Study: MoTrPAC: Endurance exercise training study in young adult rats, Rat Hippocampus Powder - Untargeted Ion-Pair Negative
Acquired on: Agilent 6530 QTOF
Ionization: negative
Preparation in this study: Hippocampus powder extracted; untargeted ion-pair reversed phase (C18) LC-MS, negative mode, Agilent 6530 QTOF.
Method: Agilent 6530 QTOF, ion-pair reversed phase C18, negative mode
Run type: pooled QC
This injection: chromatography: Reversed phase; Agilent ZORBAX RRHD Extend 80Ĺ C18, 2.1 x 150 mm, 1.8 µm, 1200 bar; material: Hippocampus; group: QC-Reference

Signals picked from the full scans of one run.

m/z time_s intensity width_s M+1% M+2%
646.957 423 1.3e3 6 - -
440.968 424 2.4e3 14 - -
299.006 424 2.2e3 13 - -
540.970 424 2.1e3 26 36 -
556.968 424 1.8e3 34 - -
658.942 424 1.6e3 10 - -
429.013 424 1.4e3 10 - -
489.015 424 9.8e2 8 - -
464.987 425 1.7e3 11 - -
670.982 425 1.5e3 15 - -
686.972 425 1.5e3 9 - -
346.297 425 1.4e3 21 - -
408.983 425 1.1e3 15 - -
588.973 425 1.1e3 9 - -
176.988 425 1.1e3 31 - -
511.016 426 2.5e3 14 - -
305.023 426 1.5e3 31 - -
704.975 426 1.3e3 10 - -
682.946 426 1.2e3 12 - -
516.955 427 2.7e3 14 - -
648.198 427 1.8e3 15 - -
374.993 427 1.6e3 52 - -
576.931 427 1.5e3 6 - -
746.963 427 1.3e3 10 - -
215.923 427 1.1e3 13 - -
234.976 428 3.6e3 17 - -
522.971 428 2.7e3 14 - -
398.981 428 2.6e3 14 - -
604.972 428 2.2e3 15 26 -
662.989 428 2.1e3 13 - -
640.949 428 1.7e3 13 - -
566.978 428 1.4e3 8 - -
710.995 428 1.4e3 12 - -
600.959 428 1.3e3 7 - -
588.004 428 1.3e3 11 - -
700.930 428 1.0e3 18 - -
698.942 428 9.7e2 10 - -
582.960 429 1.5e3 12 - -
558.961 429 1.3e3 17 - -
347.011 429 1.3e3 13 - -
762.963 429 9.5e2 10 - -
1175.201 431 2.2e3 8 55 -
655.993 431 1.9e3 10 - -
491.113 431 1.6e3 8 - -
588.082 431 1.0e3 7 - -
1131.235 432 4.1e3 6 53 -
576.031 432 3.9e3 7 36 57
766.087 432 2.7e3 8 32 -
568.052 432 2.3e3 5 - -
1012.630 432 2.2e3 5 123 -
572.113 432 2.0e3 8 - -
1153.219 432 1.6e3 9 71 -
1075.613 432 1.6e3 5 49 -
892.118 432 1.5e3 6 - -
834.112 432 1.4e3 5 - -
660.009 432 1.2e3 6 - -
969.186 432 1.2e3 10 - -
924.077 432 1.1e3 10 - -
886.039 432 1.1e3 8 - -
603.045 432 1.0e3 10 - -
121.944 432 9.9e2 10 - -
119.947 433 3.5e3 9 - -
612.070 433 3.3e3 7 46 -
782.059 433 3.1e3 9 42 -
601.078 433 2.7e3 5 - -
932.630 433 2.3e3 4 69 -
842.072 433 2.2e3 8 - -
826.106 433 2.2e3 7 38 -
808.042 433 2.0e3 8 - -
778.036 433 1.5e3 7 - -
306.076 433 1.4e3 6 - -
1044.615 433 1.4e3 4 - -
1064.623 433 1.4e3 6 - -
1023.622 433 1.4e3 7 95 -
884.047 433 1.3e3 9 - -
1034.616 433 1.3e3 4 - -
566.098 433 1.2e3 8 - -
962.596 433 1.2e3 5 - -
1050.223 433 1.1e3 7 - -
729.019 433 9.5e2 9 - -
802.038 434 4.0e3 8 - -
638.024 434 2.9e3 8 44 -
954.613 434 2.9e3 7 90 -
804.047 434 2.0e3 7 56 -
902.092 434 1.7e3 7 - -
365.136 434 1.6e3 9 - -
117.929 434 1.6e3 15 - -
1028.244 434 1.6e3 6 45 -
904.580 434 1.5e3 5 74 -
619.993 434 1.4e3 7 - -
1027.132 434 1.2e3 5 - -
1006.072 434 1.1e3 7 - -
701.995 434 1.1e3 6 - -
677.977 434 1.0e3 7 - -
534.926 434 9.6e2 12 - -
820.090 435 2.0e3 6 - -
800.025 435 1.9e3 9 - -
816.032 435 1.3e3 7 - -
647.012 435 1.3e3 9 - -
841.988 435 1.0e3 7 - -
966.002 436 2.2e3 6 - -
805.991 436 1.8e3 8 - -
456.995 436 1.3e3 27 - -
985.152 437 1.0e3 8 - -
583.959 438 1.1e3 18 - -
425.972 439 2.3e3 12 - -
1007.135 439 1.0e3 6 - -
600.950 439 9.8e2 5 - -
507.976 440 1.8e3 9 - -
465.987 440 1.1e3 9 - -
219.977 441 1.1e3 10 - -
322.045 441 1.0e3 7 - -
472.003 441 9.7e2 8 - -
519.929 442 1.2e3 8 - -
483.966 443 1.1e3 4 - -
664.965 444 1.5e3 7 - -
638.971 444 1.4e3 36 - -
131.945 445 2.0e3 15 - -
540.974 445 1.6e3 8 - -
618.921 445 1.4e3 12 - -
686.976 445 1.2e3 8 - -
551.028 445 1.2e3 11 - -
582.959 445 1.1e3 9 - -
424.001 445 9.8e2 8 - -
498.983 446 4.0e3 31 - -
669.005 446 2.2e3 13 - -
627.020 446 1.3e3 11 - -
119.035 446 1.0e3 8 - -
564.983 446 1.0e3 4 - -
581.992 446 1.0e3 12 - -
576.937 446 9.9e2 7 - -
450.992 447 2.1e3 16 - -
416.979 447 2.0e3 7 - -
680.961 447 2.0e3 34 - -
497.023 447 1.3e3 8 - -
682.963 447 1.2e3 23 - -
464.015 447 1.1e3 4 - -
434.950 447 1.1e3 16 - -
716.925 447 9.7e2 11 - -
710.994 448 1.6e3 10 - -
704.974 448 1.6e3 11 - -
658.936 448 1.5e3 6 - -
644.986 448 1.2e3 14 - -
588.006 448 1.2e3 10 - -
467.019 448 1.0e3 5 - -
562.986 449 2.3e3 23 - -
614.994 449 1.6e3 13 - -
584.965 449 1.1e3 13 - -
532.994 450 2.7e3 13 - -
466.987 450 2.3e3 10 - -
187.982 450 1.5e3 8 - -
566.967 450 1.3e3 15 - -
526.974 450 1.3e3 9 - -
424.998 450 1.2e3 10 - -
632.972 450 1.1e3 12 - -
103.004 451 2.1e3 6 - -
459.007 451 1.5e3 4 - -
576.976 451 1.5e3 7 - -
213.002 451 1.4e3 4 - -
590.988 451 1.3e3 7 - -
436.999 451 1.3e3 12 - -
596.966 451 1.2e3 9 - -
650.964 451 1.2e3 7 - -
1024.006 451 1.2e3 6 - -
588.994 451 1.1e3 8 - -
544.951 451 1.1e3 11 - -
658.962 451 1.1e3 6 - -
393.014 451 9.5e2 6 - -
548.991 452 2.1e3 8 - -
452.993 452 1.9e3 4 - -
409.003 452 1.7e3 17 - -
552.969 452 1.4e3 7 - -
590.978 452 1.3e3 10 - -
1008.010 452 1.2e3 9 - -
197.007 452 1.1e3 5 - -
712.971 452 1.1e3 17 - -
611.142 452 1.0e3 23 - -
686.958 452 1.0e3 6 - -
87.009 453 2.8e3 7 - -
491.002 453 2.3e3 18 - -
507.004 453 2.0e3 8 - -
415.020 453 1.8e3 7 - -
518.998 453 1.3e3 10 - -
494.980 453 1.1e3 8 - -
648.964 453 1.1e3 14 - -
688.977 453 9.6e2 18 - -
350.110 454 3.2e3 6 - -
171.986 454 2.9e3 9 - -
432.112 454 2.0e3 10 - -
630.991 454 1.9e3 10 - -
556.975 454 1.7e3 4 - -
465.000 454 1.6e3 9 - -
474.967 454 1.6e3 14 - -
431.014 454 1.6e3 11 - -
539.000 454 1.5e3 16 - -
542.971 454 1.2e3 11 - -
508.979 455 1.3e3 18 - -
600.968 455 1.3e3 8 - -
476.139 455 1.1e3 19 - -
642.951 455 1.1e3 7 - -
